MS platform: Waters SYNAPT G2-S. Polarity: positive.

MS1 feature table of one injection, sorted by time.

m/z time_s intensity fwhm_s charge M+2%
309.217 1175 1.7e3 256 - -
753.234 1175 1.2e3 203 - -
470.577 1175 1.1e3 90 - -
250.191 1175 1.1e3 187 - -
732.536 1175 9.5e2 70 - -
566.616 1175 8.5e2 21 - -
701.398 1175 8.2e2 51 - -
782.713 1175 8.0e2 99 - -
477.301 1175 7.4e2 61 - -
831.686 1175 7.2e2 42 - -
681.486 1175 7.0e2 29 - -
110.071 1175 6.9e2 70 - -
502.373 1175 6.7e2 45 - -
154.122 1175 5.3e2 46 - -
279.206 1175 5.3e2 51 - -
631.111 1179 1.3e3 128 - -
665.457 1179 1.2e3 244 - -
223.216 1179 1.2e3 302 - -
347.183 1179 1.2e3 70 - -
615.176 1179 9.4e2 83 - -
693.173 1179 8.1e2 133 - -
468.388 1179 8.0e2 136 - -
788.599 1179 7.3e2 36 - -
327.077 1179 6.5e2 75 - -
540.159 1179 5.7e2 58 - -
849.771 1179 5.3e2 29 - -
786.602 1183 1.1e3 70 - -
608.392 1183 1.0e3 128 - -
541.261 1183 8.9e2 25 - -
409.277 1183 8.5e2 34 - -
184.169 1183 8.3e2 223 - -
251.046 1183 8.1e2 305 - -
794.721 1183 7.4e2 87 - -
685.442 1183 7.3e2 107 - -
845.704 1183 7.2e2 25 - -
848.630 1183 7.0e2 37 - -
846.647 1183 6.3e2 25 - -
253.191 1183 6.0e2 33 - -
325.332 1183 5.8e2 46 - -
709.446 1183 5.6e2 95 - -
162.091 1183 5.6e2 99 - -
687.440 1183 5.6e2 29 - -
821.733 1183 5.1e2 41 - -
655.378 1183 5.0e2 46 - -
267.208 1183 4.9e2 37 - -
780.156 1188 1.4e3 66 - -
230.152 1188 8.8e2 49 - -
540.445 1188 7.8e2 90 - -
400.361 1188 6.7e2 34 - -
539.341 1188 4.1e2 37 - -
608.375 1191 8.6e2 95 - -
711.208 1191 7.3e2 232 - -
628.498 1191 6.4e2 22 - -
604.538 1191 5.2e2 46 - -
207.148 1191 4.6e2 24 - -
672.528 1196 7.7e2 20 - -
143.117 1196 6.4e2 36 - -
551.328 1196 6.3e2 49 - -
297.298 1196 5.2e2 37 - -
369.351 1196 4.9e2 29 - -
782.148 1200 1.0e3 160 1 -
188.128 1200 6.5e2 145 - -
644.488 1200 6.0e2 17 - -
236.201 1200 5.9e2 58 - -
799.244 1204 1.2e3 95 - -
702.410 1204 9.4e2 140 - -
244.787 1204 7.6e2 215 - -
793.678 1204 6.8e2 41 - -
724.513 1204 6.5e2 165 - -
461.195 1204 6.3e2 65 - -
246.126 1204 5.5e2 61 - -
348.154 1204 4.4e2 41 - -
417.031 1208 8.2e2 54 - -
848.765 1208 8.2e2 240 - -
787.592 1208 8.1e2 87 - -
503.304 1208 6.9e2 66 - -
119.087 1208 6.8e2 53 - -
315.177 1208 5.5e2 46 - -
450.609 1208 4.0e2 49 - -
652.410 1212 1.0e3 92 - -
561.368 1212 6.4e2 44 - -
516.539 1212 6.2e2 99 - -
174.090 1212 5.4e2 66 - -
690.190 1212 5.0e2 37 - -
701.408 1216 1.5e3 136 - -
395.166 1216 9.6e2 219 - -
672.522 1216 9.4e2 44 - -
509.454 1216 7.7e2 25 - -
590.422 1216 6.3e2 51 - -
797.737 1216 6.3e2 41 - -
355.217 1216 5.8e2 41 - -
362.367 1220 1.0e3 104 - -
252.172 1220 8.2e2 49 - -
546.398 1220 7.4e2 153 - -
325.212 1220 6.8e2 111 - -
304.741 1220 6.1e2 107 - -
428.371 1220 5.8e2 41 - -
485.357 1220 5.1e2 53 - -
658.500 1220 5.0e2 36 - -
495.265 1220 4.4e2 58 - -
693.449 1225 8.2e2 99 - -
454.603 1228 8.4e2 215 - -
338.687 1228 7.3e2 203 - -
634.448 1228 6.9e2 70 - -
292.189 1228 6.7e2 107 - -
517.352 1228 6.0e2 20 - -
473.322 1228 5.8e2 25 - -
262.179 1228 5.8e2 46 - -
252.169 1233 1.3e3 34 - -
210.157 1233 9.8e2 140 - -
182.173 1233 9.8e2 220 - -
570.593 1233 8.0e2 249 - -
497.596 1233 6.7e2 100 - -
272.258 1233 6.5e2 58 - -
472.574 1233 6.2e2 124 - -
800.249 1233 5.7e2 46 - -
389.252 1233 5.6e2 82 - -
605.404 1233 5.6e2 58 - -
725.517 1233 5.3e2 58 - -
498.237 1233 4.8e2 25 - -
260.760 1237 7.5e2 220 - -
732.547 1237 6.3e2 54 - -
289.776 1237 5.6e2 92 - -
456.600 1237 5.4e2 49 - -
247.181 1237 5.3e2 54 - -
411.372 1237 4.1e2 24 - -
823.751 1237 3.9e2 34 - -
509.428 1241 6.0e2 44 - -
703.419 1241 5.9e2 66 - -
270.218 1241 5.5e2 63 - -
781.137 1245 7.5e2 41 - -
153.091 1245 6.8e2 70 - -
343.015 1245 6.7e2 42 - -
655.379 1245 5.5e2 41 - -
666.602 1245 5.5e2 37 - -
215.845 1245 4.5e2 49 - -
307.199 1249 1.0e3 61 - -
269.266 1249 8.1e2 116 - -
175.145 1249 6.9e2 107 - -
703.498 1249 6.2e2 29 - -
452.606 1254 8.1e2 215 - -
564.603 1254 5.9e2 87 - -
402.408 1254 5.7e2 140 - -
287.779 1257 6.7e2 49 - -
236.165 1257 5.2e2 29 - -
542.262 1257 4.7e2 66 - -
523.299 1262 8.8e2 203 - -
696.640 1262 8.1e2 54 - -
266.195 1262 8.0e2 78 - -
340.393 1262 5.7e2 66 - -
154.123 1262 5.1e2 54 - -
363.709 1262 4.0e2 44 - -
165.138 1266 4.2e2 16 - -
761.383 1269 9.3e2 46 - -
649.426 1269 8.9e2 95 - -
788.600 1269 7.2e2 53 - -
750.560 1274 1.1e3 124 1 -
252.172 1274 8.3e2 42 - -
805.417 1274 7.6e2 162 - -
645.459 1274 6.6e2 90 - -
603.527 1274 6.5e2 46 - -
658.511 1274 6.1e2 41 - -
679.433 1274 5.9e2 63 - -
120.983 1274 5.3e2 24 - -
264.755 1274 5.2e2 73 - -
709.410 1274 4.2e2 49 - -
585.287 1278 1.4e3 141 - -
326.965 1278 6.5e2 95 - -
270.314 1278 6.2e2 29 - -
481.623 1278 6.1e2 94 - -
834.757 1278 5.6e2 46 - -
641.587 1278 5.5e2 44 - -
749.517 1278 5.3e2 33 - -
290.205 1278 5.1e2 75 - -
687.441 1278 4.9e2 46 - -
110.071 1278 4.6e2 34 - -
357.067 1283 9.7e2 116 - -
270.217 1283 7.2e2 20 - -
632.111 1283 7.0e2 148 - -
760.576 1283 6.8e2 70 - -
379.193 1283 4.9e2 25 - -
144.982 1283 4.0e2 36 - -
376.358 1286 9.9e2 25 - -
459.278 1286 9.0e2 99 - -
752.637 1286 7.5e2 92 - -
709.448 1286 7.3e2 141 - -
460.477 1286 5.8e2 99 - -
703.415 1286 5.7e2 42 - -
699.410 1286 4.7e2 53 - -
533.342 1291 1.4e3 95 - -
459.306 1291 9.4e2 66 - -
195.122 1291 6.8e2 87 - -
495.599 1291 5.8e2 145 - -
290.173 1291 5.7e2 32 - -
705.493 1291 5.2e2 58 - -
780.160 1295 1.2e3 58 - -
689.190 1295 1.1e3 32 - -
237.159 1295 1.1e3 41 - -
693.455 1295 1.1e3 49 - -
841.656 1295 1.0e3 58 - -
591.383 1295 8.1e2 83 - -
753.478 1295 7.8e2 58 - -
283.176 1295 7.1e2 46 - -
789.623 1295 6.9e2 25 - -
128.118 1295 6.6e2 61 - -
638.605 1295 6.3e2 66 - -
479.626 1295 5.9e2 20 - -
327.077 1295 5.8e2 29 - -
573.410 1295 5.6e2 34 - -
782.142 1298 1.1e3 87 - -
844.673 1298 8.9e2 36 - -
803.634 1298 8.8e2 24 - -
489.313 1298 8.4e2 51 - -
503.331 1298 7.7e2 111 - -
745.541 1298 7.2e2 24 - -
479.274 1298 7.2e2 124 - -
665.463 1298 6.8e2 33 - -
575.501 1298 6.1e2 46 - -
811.587 1298 5.6e2 29 - -
723.465 1298 5.3e2 46 - -
307.202 1303 1.0e3 90 - -
366.159 1303 1.0e3 99 - -
347.310 1303 7.9e2 49 - -
335.341 1303 5.2e2 36 - -
732.536 1303 5.1e2 51 - -
299.160 1303 4.9e2 42 - -
579.534 1303 4.7e2 29 - -
689.198 1307 9.0e2 49 - -
498.237 1307 8.3e2 240 - -
380.293 1307 7.7e2 208 - -
797.496 1307 5.6e2 34 - -
790.591 1307 5.6e2 37 - -
223.064 1307 4.8e2 29 - -
665.455 1312 1.0e3 136 - -
429.296 1312 7.6e2 34 - -
841.675 1312 7.4e2 54 - -
166.133 1312 5.4e2 50 - -
661.462 1312 5.0e2 25 - -
605.398 1315 9.1e2 133 - -
801.632 1315 9.0e2 58 - -
822.746 1315 8.3e2 73 1 -
120.102 1315 7.2e2 145 - -
416.036 1315 6.5e2 66 - -
279.205 1315 6.3e2 37 - -
520.137 1315 5.9e2 119 - -
461.192 1315 4.7e2 25 - -
186.185 1315 4.6e2 29 - -
389.252 1320 8.1e2 41 - -
706.501 1320 8.0e2 25 - -
388.253 1320 7.2e2 95 - -
632.108 1320 6.3e2 21 - -
374.654 1320 4.5e2 83 - -
348.185 1320 4.2e2 36 - -
731.130 1324 1.3e3 54 - -
439.199 1324 1.1e3 46 - -
210.183 1324 8.7e2 63 - -
740.461 1324 5.9e2 82 - -
334.692 1324 5.8e2 116 - -
423.219 1324 5.3e2 25 - -
239.149 1327 8.2e2 148 - -
685.441 1327 8.0e2 54 - -
331.150 1327 6.6e2 66 - -
403.359 1327 5.8e2 112 - -
143.035 1327 5.1e2 50 - -
658.505 1327 4.9e2 49 - -
815.638 1332 1.7e3 33 - -
428.372 1332 7.7e2 46 - -
479.624 1332 5.1e2 29 - -
101.009 1332 4.4e2 34 - -
832.686 1336 9.8e2 83 - -
649.434 1336 8.3e2 29 - -
824.764 1336 7.9e2 124 - -
838.235 1336 7.2e2 87 - -
410.283 1336 6.1e2 37 - -
516.543 1336 5.6e2 37 - -
819.667 1336 5.3e2 41 - -
119.088 1336 4.7e2 112 - -
782.718 1336 4.7e2 50 - -
253.190 1336 4.5e2 37 - -
439.192 1341 1.4e3 198 - -
817.673 1341 1.3e3 41 - -
696.650 1341 9.5e2 83 - -
585.278 1341 7.6e2 45 - -
407.334 1341 6.8e2 83 - -
325.210 1341 6.4e2 46 - -
707.127 1344 2.2e3 104 - -
693.446 1344 8.8e2 29 - -
808.735 1344 8.0e2 33 - -
585.293 1344 7.6e2 37 - -
549.484 1344 6.8e2 116 - -
284.136 1344 6.5e2 37 - -
411.184 1344 5.3e2 45 - -
292.190 1344 4.9e2 37 - -
289.140 1349 1.7e3 136 - -
831.689 1349 1.3e3 83 - -
432.278 1349 1.0e3 70 - -
702.414 1349 1.0e3 62 - -
753.234 1349 9.8e2 149 - -
343.073 1349 9.6e2 273 - -
829.649 1349 9.3e2 37 - -
813.637 1349 8.6e2 124 - -
607.395 1349 8.2e2 53 - -
459.276 1349 7.5e2 82 - -
635.408 1349 7.2e2 137 - -
800.248 1349 6.9e2 21 - -
655.376 1349 6.0e2 49 - -
271.151 1349 5.8e2 29 - -
252.207 1349 5.4e2 37 - -
299.162 1349 4.8e2 42 - -
315.178 1349 4.6e2 21 - -
308.232 1349 3.7e2 33 - -
603.531 1353 1.1e3 58 - -
707.140 1353 7.1e2 37 - -
783.154 1353 7.1e2 21 - -
227.199 1353 6.9e2 74 - -
250.193 1353 5.5e2 21 - -
437.205 1356 9.0e2 53 - -
329.193 1356 6.3e2 95 - -
693.177 1356 6.2e2 95 - -
748.548 1356 6.2e2 46 - -
753.471 1356 6.1e2 54 - -
468.388 1356 6.0e2 80 - -
430.242 1356 5.5e2 34 - -
164.128 1361 1.8e3 123 - -
787.612 1361 1.3e3 79 - -
693.454 1361 9.4e2 116 - -
842.669 1361 8.9e2 41 - -
750.551 1361 8.3e2 25 - -
290.207 1361 7.8e2 104 - -
815.620 1361 6.3e2 46 - -
294.928 1361 5.6e2 21 - -
153.090 1361 4.9e2 29 - -
831.674 1365 1.9e3 75 - -
247.181 1365 6.9e2 22 - -
775.609 1365 4.5e2 46 - -
437.313 1370 9.5e2 63 - -
799.245 1370 7.9e2 99 - -
325.212 1370 6.8e2 58 - -
759.554 1370 6.1e2 34 - -
441.294 1370 5.7e2 46 - -
146.165 1370 4.8e2 24 - -
413.267 1373 1.1e3 29 - -
210.186 1373 9.9e2 54 - -
837.602 1373 9.2e2 54 - -
665.430 1373 7.0e2 29 - -
773.584 1373 6.9e2 46 - -
678.472 1373 6.9e2 91 - -
835.590 1373 6.5e2 62 - -
577.517 1373 6.2e2 99 - -
405.224 1378 9.2e2 79 - -
788.597 1378 8.4e2 99 - -
839.648 1378 8.4e2 62 1 -
365.135 1378 7.5e2 45 - -
278.107 1378 5.4e2 58 - -
808.732 1378 5.2e2 50 - -
796.734 1382 8.3e2 165 - -
603.520 1382 7.2e2 25 - -
696.433 1382 7.0e2 17 - -
335.341 1382 6.4e2 37 - -
661.459 1382 6.1e2 33 - -
441.320 1382 5.4e2 17 - -
708.137 1385 8.1e2 50 - -
359.239 1385 7.4e2 45 - -
256.263 1385 6.9e2 29 - -
621.359 1385 6.6e2 120 - -
365.278 1385 6.3e2 29 - -
454.604 1385 5.3e2 33 - -
101.950 1385 5.1e2 70 - -
416.036 1385 5.0e2 75 - -
238.179 1385 4.6e2 83 - -
803.654 1390 1.5e3 34 1 -
776.577 1390 8.3e2 66 - -
746.552 1390 7.4e2 79 - -
266.195 1390 6.7e2 54 - -
236.165 1390 6.1e2 25 - -
308.219 1390 5.6e2 50 - -
326.964 1390 5.4e2 79 - -
786.582 1390 5.3e2 34 - -
427.387 1390 5.2e2 82 - -
767.487 1390 4.4e2 37 - -
843.689 1394 1.7e3 42 - -
846.698 1394 1.4e3 95 - -
815.657 1394 1.2e3 37 1 69
750.556 1394 1.1e3 66 1 -
605.391 1394 8.9e2 25 - -
732.539 1394 8.7e2 104 - -
240.986 1394 8.1e2 150 - -
473.323 1394 7.6e2 100 - -
461.195 1394 7.3e2 95 - -
709.436 1394 6.5e2 34 - -
102.968 1394 6.1e2 79 - -
748.544 1394 5.8e2 70 - -
287.779 1394 5.6e2 83 - -
697.650 1394 3.9e2 34 - -
509.356 1399 9.8e2 104 - -
734.523 1399 5.4e2 33 - -
711.205 1399 5.1e2 37 - -
803.646 1402 1.4e3 51 - -
832.674 1402 1.1e3 91 - -
816.634 1402 9.7e2 41 - -
